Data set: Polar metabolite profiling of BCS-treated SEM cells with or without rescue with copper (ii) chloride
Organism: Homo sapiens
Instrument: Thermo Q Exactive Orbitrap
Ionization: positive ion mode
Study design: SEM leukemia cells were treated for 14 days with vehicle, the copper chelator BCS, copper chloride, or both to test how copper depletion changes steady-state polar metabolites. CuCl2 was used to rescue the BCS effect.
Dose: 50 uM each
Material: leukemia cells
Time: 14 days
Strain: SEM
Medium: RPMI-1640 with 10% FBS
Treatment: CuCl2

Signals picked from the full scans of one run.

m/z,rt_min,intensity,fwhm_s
336.022,15.70,7.6e4,95
328.109,15.70,6.9e4,146
158.081,15.70,6.7e4,131
155.118,15.70,6.3e4,186
106.086,15.70,6.1e4,159
152.047,15.72,7.5e5,517
172.133,15.72,6.9e5,211
159.186,15.72,2.8e5,358
138.091,15.72,2.5e5,503
169.134,15.72,9.5e4,174
250.988,15.72,9.1e4,107
200.128,15.72,8.4e4,192
240.143,15.72,7.2e4,140
168.069,15.72,6.7e4,193
125.107,15.72,6.6e4,170
254.175,15.75,8.3e4,121
270.116,15.75,7.6e4,131
197.154,15.75,6.6e4,348
431.383,15.75,6.2e4,91
117.070,15.80,1.5e5,139
396.914,15.83,1.3e5,209
177.055,15.85,1.1e5,431
235.169,15.85,7.6e4,495
360.230,15.88,8.9e4,66
200.165,15.88,8.5e4,131
714.641,15.88,7.9e4,12
135.080,15.88,6.1e4,408
147.080,15.93,7.3e4,162
119.086,15.98,6.6e4,416
623.313,15.98,6.3e4,21
193.159,16.00,7.5e4,139
195.138,16.00,6.2e4,453
289.248,16.05,7.7e4,72
621.314,16.08,9.7e4,49
277.179,16.08,8.5e4,101
180.044,16.08,8.0e4,314
127.112,16.11,8.2e4,501
162.076,16.11,7.1e4,163
276.195,16.16,1.1e5,131
87.092,16.16,1.0e5,191
273.254,16.16,8.2e4,38
161.096,16.16,8.0e4,492
464.372,16.16,7.8e4,82
154.123,16.16,6.9e4,165
238.089,16.16,6.3e4,133
621.189,16.18,8.1e4,75
714.639,16.18,7.0e4,11
617.818,16.18,7.0e4,17
213.094,16.18,6.2e4,101
194.085,16.21,1.4e5,110
223.096,16.21,6.5e4,423
212.105,16.21,6.5e4,12
173.117,16.23,1.0e5,211
238.180,16.23,6.3e4,125
204.123,16.26,6.1e4,428
241.154,16.28,1.4e5,116
261.121,16.28,7.8e4,180
230.175,16.28,6.4e4,210
156.102,16.31,8.7e4,232
206.113,16.33,8.3e4,26
830.585,16.33,7.1e4,23
212.085,16.41,7.2e4,47
278.902,16.41,6.8e4,243
250.051,16.44,1.7e5,196
436.340,16.44,1.3e5,95
170.118,16.44,1.2e5,223
214.099,16.44,8.7e4,102
353.206,16.44,6.6e4,166
168.138,16.46,2.0e5,108
203.062,16.46,9.0e4,116
212.106,16.46,6.5e4,14
100.039,16.49,6.4e4,234
151.112,16.51,1.1e5,503
173.081,16.54,6.3e4,220
212.087,16.56,6.5e4,9
227.102,16.59,6.2e4,147
162.087,16.59,6.2e4,40
346.981,16.69,9.1e4,148
136.105,16.82,6.9e4,258
176.103,16.89,1.5e5,32
444.378,17.02,7.9e4,97
210.100,17.02,7.2e4,51
461.358,17.02,6.2e4,92
270.148,17.05,3.6e5,64
441.269,17.05,8.2e4,86
449.336,17.12,1.2e5,92
280.983,17.23,6.4e4,162
257.968,17.28,1.2e5,150
311.944,17.30,2.0e5,165
335.944,17.30,6.8e4,182
621.314,17.33,6.4e4,12
256.984,17.35,6.5e4,177
233.967,17.43,1.5e5,148
198.001,17.46,2.3e5,144
351.936,17.46,2.3e5,151
164.103,17.46,2.0e5,51
477.367,17.48,7.5e4,90
712.215,17.48,6.3e4,17
367.092,17.51,9.0e4,51
302.243,17.51,6.3e4,80
375.936,17.61,1.7e5,164
274.994,17.61,1.3e5,153
378.899,17.61,1.2e5,159
352.920,17.76,1.2e5,142
452.880,17.79,1.4e5,142
135.076,17.81,1.3e5,29
273.960,17.81,9.5e4,86
297.959,17.84,1.0e5,110
193.095,17.87,6.8e4,183
274.944,17.92,1.5e5,95
120.024,17.92,1.2e5,107
405.198,17.94,6.9e4,211
438.840,17.97,1.1e5,40
197.017,17.99,1.5e5,132
174.001,17.99,1.3e5,98
418.892,17.99,7.2e4,69
374.902,18.04,3.4e5,86
161.050,18.07,1.9e5,112
119.040,18.07,1.4e5,97
143.040,18.10,4.0e5,124
296.925,18.15,2.2e5,34
422.865,18.15,8.4e4,34
218.949,18.17,1.1e5,18
362.897,18.17,1.1e5,9
356.855,18.17,6.9e4,15
202.934,18.17,6.4e4,18
414.848,18.20,7.5e4,11
464.842,18.20,6.4e4,6
158.165,18.30,4.8e5,51
401.986,18.32,7.2e4,480
268.893,18.37,1.8e5,15
84.963,18.37,1.6e5,7
79.021,18.40,2.2e5,461
162.929,18.40,1.2e5,9
141.091,18.40,1.1e5,517
252.025,18.40,1.0e5,6
202.922,18.42,2.3e5,43
175.090,18.42,1.6e5,13
360.876,18.42,1.5e5,6
689.766,18.42,1.4e5,7
70.753,18.42,8.2e4,15
590.854,18.45,6.4e5,20
678.775,18.45,2.7e5,7
919.735,18.45,2.4e5,22
215.125,18.45,2.4e5,26
155.107,18.45,2.2e5,604
638.792,18.45,2.0e5,23
226.936,18.45,1.3e5,13
73.196,18.45,1.1e5,15
886.759,18.47,5.9e5,19
487.867,18.47,4.3e5,20
149.060,18.47,3.3e5,531
624.326,18.47,3.1e5,20
593.328,18.47,2.8e5,20
801.306,18.47,2.4e5,12
510.850,18.47,2.3e5,19
616.810,18.47,1.7e5,15
484.842,18.47,1.6e5,32
171.099,18.47,1.6e5,10
70.315,18.47,1.5e5,18
223.064,18.47,1.4e5,173
896.781,18.47,1.2e5,13
88.978,18.47,9.0e4,7
990.753,18.49,8.1e5,22
687.796,18.49,7.5e5,19
234.929,18.49,5.9e5,25
292.920,18.49,4.5e5,19
739.308,18.49,4.4e5,10
824.760,18.49,4.1e5,16
173.078,18.49,3.9e5,25
447.346,18.49,3.8e5,26
213.146,18.49,3.7e5,6
897.751,18.49,3.7e5,18
572.818,18.49,3.4e5,20
970.741,18.49,3.3e5,15
663.844,18.49,3.3e5,18
637.792,18.49,3.0e5,20
484.894,18.49,2.9e5,40
560.355,18.49,2.9e5,12
635.317,18.49,2.6e5,16
848.712,18.49,2.5e5,10
166.975,18.49,2.4e5,32
781.797,18.49,2.4e5,15
266.944,18.49,2.1e5,16
961.723,18.49,2.0e5,22
356.912,18.49,1.9e5,23
77.642,18.49,1.9e5,7
678.807,18.49,1.8e5,20
250.177,18.49,1.7e5,19
677.304,18.49,1.6e5,16
302.904,18.49,1.6e5,23
857.729,18.49,1.6e5,18
308.885,18.49,1.1e5,15
802.778,18.52,6.8e5,19
466.855,18.52,6.8e5,20
128.945,18.52,6.5e5,23
950.731,18.52,6.5e5,19
128.963,18.52,6.2e5,20
979.761,18.52,5.2e5,19
625.784,18.52,5.0e5,19
770.305,18.52,5.0e5,12
82.026,18.52,4.1e5,23
666.319,18.52,4.1e5,15
865.278,18.52,4.1e5,12
572.804,18.52,3.4e5,20
675.332,18.52,3.3e5,15
870.695,18.52,3.3e5,20
941.713,18.52,3.2e5,15
593.805,18.52,2.9e5,16
84.963,18.52,2.7e5,9
217.104,18.52,2.6e5,32
887.261,18.52,2.5e5,10
888.734,18.52,2.4e5,25
837.720,18.52,2.3e5,12
106.971,18.52,2.3e5,15
169.980,18.52,2.2e5,16
504.848,18.52,2.1e5,18
219.174,18.52,1.8e5,19
79.646,18.52,1.8e5,13
248.931,18.52,1.7e5,20
422.883,18.52,1.6e5,15
91.420,18.52,1.3e5,19
266.172,18.52,1.1e5,37
464.857,18.54,7.2e5,20
583.809,18.54,7.1e5,22
959.750,18.54,6.4e5,10
729.789,18.54,6.3e5,19
594.802,18.54,5.8e5,12
393.862,18.54,5.6e5,19
157.083,18.54,5.5e5,28
855.758,18.54,5.1e5,16
771.777,18.54,5.0e5,15
413.265,18.54,4.8e5,18
625.799,18.54,4.4e5,12
128.245,18.54,4.3e5,25
728.317,18.54,4.1e5,18
655.327,18.54,3.9e5,20
332.914,18.54,3.8e5,9
918.264,18.54,3.3e5,15
792.289,18.54,3.3e5,18
823.290,18.54,3.2e5,20
104.008,18.54,2.9e5,13
517.864,18.54,2.8e5,18
717.325,18.54,2.8e5,6
442.899,18.54,2.7e5,26
500.329,18.54,2.7e5,9
705.832,18.54,2.6e5,18
571.346,18.54,2.5e5,19
708.307,18.54,2.5e5,23
876.269,18.54,2.3e5,28
719.298,18.54,2.3e5,15
186.956,18.54,2.2e5,25
845.268,18.54,2.2e5,18
70.315,18.54,2.2e5,13
438.878,18.54,2.2e5,13
551.340,18.54,2.0e5,19
75.200,18.54,1.9e5,16
550.870,18.54,1.8e5,26
70.754,18.54,1.7e5,16
82.089,18.54,1.7e5,10
442.874,18.54,1.6e5,13
584.309,18.54,1.3e5,12
213.110,18.54,1.3e5,23
249.965,18.54,1.3e5,16
80.085,18.54,1.3e5,10
210.943,18.54,1.1e5,13
75.199,18.54,1.1e5,15
559.853,18.57,8.1e5,18
605.791,18.57,8.0e5,20
937.773,18.57,7.9e5,19
917.762,18.57,7.7e5,18
926.781,18.57,6.3e5,10
954.677,18.57,6.0e5,15
932.699,18.57,4.4e5,19
129.667,18.57,4.4e5,18
697.315,18.57,3.5e5,13
939.745,18.57,3.4e5,18
896.280,18.57,3.3e5,18
862.803,18.57,3.3e5,16
866.719,18.57,3.2e5,19
644.336,18.57,3.2e5,18
711.751,18.57,3.2e5,19
102.974,18.57,2.9e5,23
835.753,18.57,2.9e5,15
72.758,18.57,2.7e5,18
815.742,18.57,2.6e5,22
759.314,18.57,2.6e5,10
834.282,18.57,2.4e5,16
604.320,18.57,2.0e5,18
773.748,18.57,1.9e5,19
730.289,18.57,1.8e5,15
77.642,18.57,1.8e5,10
95.060,18.57,1.8e5,37
292.908,18.57,1.7e5,37
976.661,18.57,1.7e5,18
949.260,18.57,1.7e5,13
72.757,18.57,1.6e5,16
784.738,18.57,1.5e5,16
822.737,18.57,1.4e5,10
85.219,18.57,1.1e5,19
948.758,18.59,8.2e5,15
656.798,18.59,6.7e5,20
667.790,18.59,5.6e5,18
813.770,18.59,5.2e5,18
212.033,18.59,4.8e5,34
709.778,18.59,4.4e5,20
908.741,18.59,4.2e5,13
686.324,18.59,4.1e5,16
762.757,18.59,4.0e5,13
781.296,18.59,4.0e5,16
812.298,18.59,3.9e5,20
678.768,18.59,3.9e5,13
946.785,18.59,3.5e5,19
542.322,18.59,3.4e5,12
751.765,18.59,3.4e5,15
297.920,18.59,3.3e5,23
700.762,18.59,3.2e5,22
843.295,18.59,3.2e5,19
613.334,18.59,3.1e5,19
526.831,18.59,2.9e5,16
455.863,18.59,2.9e5,20
938.274,18.59,2.6e5,18
250.949,18.59,2.2e5,22
929.757,18.59,2.2e5,18
747.825,18.59,2.1e5,10
312.907,18.59,2.0e5,34
273.167,18.59,1.9e5,34
972.716,18.59,1.8e5,16
467.342,18.59,1.7e5,10
509.347,18.59,1.6e5,19
310.933,18.59,1.2e5,10
413.858,18.62,8.4e5,18
382.877,18.62,7.6e5,20
645.807,18.62,6.9e5,22
128.944,18.62,4.6e5,25
677.806,18.62,4.5e5,15
477.845,18.62,4.4e5,20
740.780,18.62,4.4e5,10
910.716,18.62,4.2e5,16
633.344,18.62,2.8e5,16
582.338,18.62,2.7e5,23
602.348,18.62,2.7e5,18
378.878,18.62,2.5e5,32
128.969,18.62,2.5e5,25
594.831,18.62,2.3e5,23
520.339,18.62,2.2e5,10
441.296,18.62,2.1e5,26
540.349,18.62,2.0e5,15
298.921,18.62,1.8e5,23
562.328,18.62,1.6e5,22
82.089,18.62,1.4e5,10
128.961,18.64,6.5e5,23
866.751,18.64,4.3e5,23
531.832,18.64,3.5e5,18
549.869,18.64,3.1e5,22
739.810,18.64,3.1e5,22
128.941,18.64,2.6e5,23
750.295,18.64,2.2e5,9
360.877,18.64,1.7e5,15
360.896,18.64,1.6e5,12
413.871,18.64,1.6e5,12
100.752,18.64,1.3e5,18
316.905,18.64,1.1e5,19
315.935,18.64,1.1e5,12
170.950,18.66,3.9e5,28
84.963,18.66,2.9e5,12
793.758,18.66,2.6e5,19
854.286,18.66,2.6e5,13
128.246,18.66,2.6e5,15
168.939,18.66,2.6e5,22
128.937,18.66,2.3e5,12
488.868,18.66,2.1e5,25
128.915,18.66,2.0e5,16
249.185,18.66,1.5e5,461
296.050,18.66,1.4e5,31
309.203,18.66,1.2e5,13
286.928,18.69,4.0e5,25
316.919,18.69,3.2e5,25
877.741,18.69,3.1e5,28
186.944,18.69,1.8e5,41
374.856,18.69,1.6e5,21
929.255,18.69,1.5e5,12
436.355,18.69,1.4e5,10
86.060,18.69,1.2e5,84
73.065,18.69,1.2e5,29
848.713,18.71,2.0e5,6
428.019,18.71,1.7e5,25
168.940,18.71,1.5e5,9
330.008,18.71,1.2e5,65
328.010,18.71,1.0e5,86
226.936,18.71,1.0e5,15
236.113,18.71,8.7e4,42
180.964,18.74,6.1e5,43
169.980,18.74,2.0e5,6
233.175,18.74,1.4e5,13
100.112,18.74,1.4e5,81
421.334,18.74,9.7e4,79
199.169,18.76,2.9e5,608
136.062,18.76,1.3e5,79
378.903,18.76,1.1e5,13
